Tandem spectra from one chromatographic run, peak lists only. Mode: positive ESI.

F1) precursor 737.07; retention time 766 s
(180.96,535)
(206.92,540)
(229.22,353)
(252.89,999)
(293.08,394)
(667.07,776)
(668.06,540)
(668.09,441)
(733.01,364)
(734.96,411)

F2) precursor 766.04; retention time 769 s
(124.91,124)
(183.94,999)
(226.79,538)
(304.96,126)
(362.67,422)
(430.61,193)
(761.05,133)
(762.06,401)
(763.06,287)
(766.03,201)

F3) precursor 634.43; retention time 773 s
(158.85,174)
(193.99,57)
(226.79,999)
(227.80,63)
(362.67,132)
(430.61,48)
(631.11,73)
(632.09,52)
(632.16,99)
(634.13,62)

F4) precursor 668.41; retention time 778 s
(111.72,553)
(197.00,574)
(314.67,553)
(322.96,553)
(362.67,691)
(430.61,808)
(498.55,999)
(566.49,850)
(664.97,712)
(666.17,680)

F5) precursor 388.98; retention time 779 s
(121.02,162)
(121.88,158)
(148.92,158)
(178.87,177)
(313.98,189)
(318.94,162)
(325.11,174)
(345.00,166)
(387.00,189)
(388.98,999)

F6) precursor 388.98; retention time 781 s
(182.93,251)
(210.74,293)
(216.89,239)
(252.59,245)
(274.93,245)
(286.61,245)
(292.89,299)
(386.97,269)
(388.92,257)
(388.98,999)

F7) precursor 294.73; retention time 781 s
(72.10,214)
(90.91,385)
(122.95,234)
(132.01,249)
(158.85,999)
(181.00,224)
(216.90,253)
(226.79,784)
(230.91,331)
(292.97,210)

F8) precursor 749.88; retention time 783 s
(183.94,999)
(226.80,552)
(254.59,352)
(270.79,452)
(361.02,680)
(362.03,471)
(366.65,423)
(708.88,909)
(709.89,852)
(710.88,785)

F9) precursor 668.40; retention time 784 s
(86.12,284)
(158.85,307)
(189.10,295)
(226.79,999)
(362.68,693)
(430.61,760)
(480.72,318)
(566.50,346)
(664.99,301)
(668.07,290)

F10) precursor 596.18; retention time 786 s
(158.85,859)
(189.96,296)
(226.79,395)
(286.81,331)
(311.07,871)
(312.11,378)
(330.10,308)
(362.67,308)
(593.98,314)
(596.18,999)

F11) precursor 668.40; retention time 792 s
(158.84,719)
(203.34,250)
(218.75,211)
(226.77,999)
(324.01,215)
(362.65,237)
(377.66,220)
(378.61,245)
(498.51,323)
(519.47,280)

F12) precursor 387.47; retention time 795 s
(214.77,517)
(220.35,173)
(222.80,165)
(302.92,173)
(335.02,182)
(340.94,999)
(341.94,491)
(342.96,173)
(358.94,219)
(363.28,165)

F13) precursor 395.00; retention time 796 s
(148.92,521)
(242.50,539)
(253.97,725)
(284.98,849)
(302.97,999)
(330.91,504)
(366.61,592)
(366.94,946)
(385.99,813)
(395.00,804)

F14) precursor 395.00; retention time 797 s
(214.76,690)
(266.97,725)
(284.97,699)
(302.98,734)
(326.97,716)
(342.96,981)
(345.14,707)
(366.94,787)
(386.01,778)
(394.99,999)

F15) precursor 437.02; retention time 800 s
(253.97,500)
(302.92,460)
(354.69,523)
(364.60,468)
(376.57,650)
(386.00,809)
(395.00,999)
(395.50,729)
(434.96,658)
(435.01,452)

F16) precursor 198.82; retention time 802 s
(112.63,289)
(123.81,343)
(140.86,451)
(149.93,337)
(156.86,451)
(157.86,289)
(168.80,355)
(173.82,313)
(174.86,481)
(176.86,999)

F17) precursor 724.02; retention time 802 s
(127.06,296)
(183.95,999)
(185.00,390)
(359.01,343)
(360.01,301)
(361.02,284)
(583.09,615)
(584.10,408)
(585.10,355)
(593.87,301)

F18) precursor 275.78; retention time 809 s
(84.90,220)
(152.85,291)
(165.78,229)
(170.85,220)
(198.79,578)
(216.79,372)
(218.80,255)
(234.79,999)
(235.78,452)
(252.78,305)

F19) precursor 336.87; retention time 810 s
(108.92,518)
(237.97,481)
(258.72,917)
(260.72,536)
(262.72,472)
(270.23,518)
(284.70,472)
(294.71,481)
(295.68,500)
(296.71,999)

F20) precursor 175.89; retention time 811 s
(73.13,396)
(78.42,482)
(116.90,422)
(120.87,482)
(122.87,448)
(138.86,999)
(138.87,715)
(143.87,405)
(154.94,491)
(156.85,611)

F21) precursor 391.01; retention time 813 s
(124.46,510)
(148.92,999)
(149.92,446)
(172.93,468)
(223.72,563)
(225.94,457)
(258.80,457)
(286.68,617)
(347.66,563)
(370.65,446)

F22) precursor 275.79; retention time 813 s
(109.97,233)
(134.85,258)
(175.87,250)
(182.36,228)
(198.79,999)
(199.79,388)
(202.98,241)
(216.79,939)
(234.79,723)
(236.79,357)

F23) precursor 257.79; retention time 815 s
(95.89,381)
(198.78,409)
(205.77,333)
(216.78,562)
(216.80,333)
(217.78,333)
(230.77,354)
(234.78,999)
(236.78,958)
(257.79,354)

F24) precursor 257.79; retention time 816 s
(136.83,755)
(167.06,588)
(198.77,799)
(198.79,999)
(204.85,544)
(210.09,599)
(217.79,555)
(218.78,799)
(236.78,833)
(253.77,633)

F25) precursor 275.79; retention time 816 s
(104.55,207)
(120.97,192)
(158.82,305)
(163.05,215)
(198.79,705)
(200.79,411)
(216.79,713)
(234.79,999)
(236.79,238)
(252.79,294)

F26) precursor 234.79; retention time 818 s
(111.90,601)
(135.03,644)
(149.96,687)
(154.40,677)
(176.86,537)
(192.90,601)
(193.30,537)
(201.78,999)
(203.30,537)
(234.79,849)

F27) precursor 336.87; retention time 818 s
(46.75,289)
(206.99,289)
(209.80,262)
(214.98,257)
(256.70,257)
(258.72,328)
(276.71,999)
(294.71,535)
(312.71,284)
(313.71,262)

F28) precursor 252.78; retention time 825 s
(71.50,549)
(95.02,527)
(103.61,582)
(127.73,516)
(171.81,505)
(198.79,790)
(201.65,615)
(203.77,670)
(234.79,999)
(252.79,834)

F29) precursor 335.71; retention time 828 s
(200.25,379)
(231.71,355)
(243.05,343)
(253.77,391)
(258.71,331)
(266.66,343)
(270.37,349)
(276.71,999)
(294.71,439)
(312.72,554)

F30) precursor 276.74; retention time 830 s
(135.85,289)
(169.05,275)
(170.84,327)
(183.79,294)
(192.80,251)
(198.79,597)
(216.79,549)
(218.80,298)
(234.79,999)
(252.79,573)

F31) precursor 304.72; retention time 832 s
(104.08,319)
(128.39,340)
(130.91,375)
(200.80,333)
(204.83,458)
(216.76,465)
(261.24,520)
(263.72,999)
(270.23,430)
(294.71,437)

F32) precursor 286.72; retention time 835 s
(65.80,539)
(142.75,490)
(184.62,490)
(199.81,519)
(234.79,999)
(235.73,589)
(236.74,569)
(238.47,509)
(244.77,709)
(246.73,519)

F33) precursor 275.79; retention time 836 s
(65.17,370)
(134.85,462)
(141.87,518)
(163.82,382)
(164.81,462)
(165.79,395)
(198.73,339)
(198.79,456)
(216.79,999)
(234.79,752)

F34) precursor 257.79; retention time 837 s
(123.45,317)
(130.91,323)
(165.81,370)
(194.78,335)
(198.78,640)
(200.78,323)
(216.77,317)
(222.30,306)
(234.78,999)
(236.78,488)

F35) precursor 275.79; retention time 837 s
(111.92,178)
(135.73,158)
(167.80,149)
(180.82,222)
(193.77,146)
(198.79,435)
(216.79,596)
(234.79,999)
(235.79,222)
(236.79,161)

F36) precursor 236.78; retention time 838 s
(60.78,535)
(148.91,455)
(150.86,999)
(156.87,455)
(169.89,651)
(170.84,490)
(175.94,500)
(190.34,508)
(201.78,428)
(234.79,571)

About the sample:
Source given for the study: Bryozoans and Tunicates
MS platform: maXis
Preparation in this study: Extracted with ethyl acetate and methanol; UPLC-MS/MS on a Bruker maXis qTOF.
Study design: Benthic interaction samples (mostly bryozoans and tunicates) were collected from ARMS plates in Moorea.
Run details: extract: ethyl acetate and methanol; method: UPLC-MS/MS qTOF maXis; setting: ARMS plates, Moorea, Pacific Ocean
Title: Moorea Interactions 2014 UPLC-MS/MS qTOF Maxis
Accession: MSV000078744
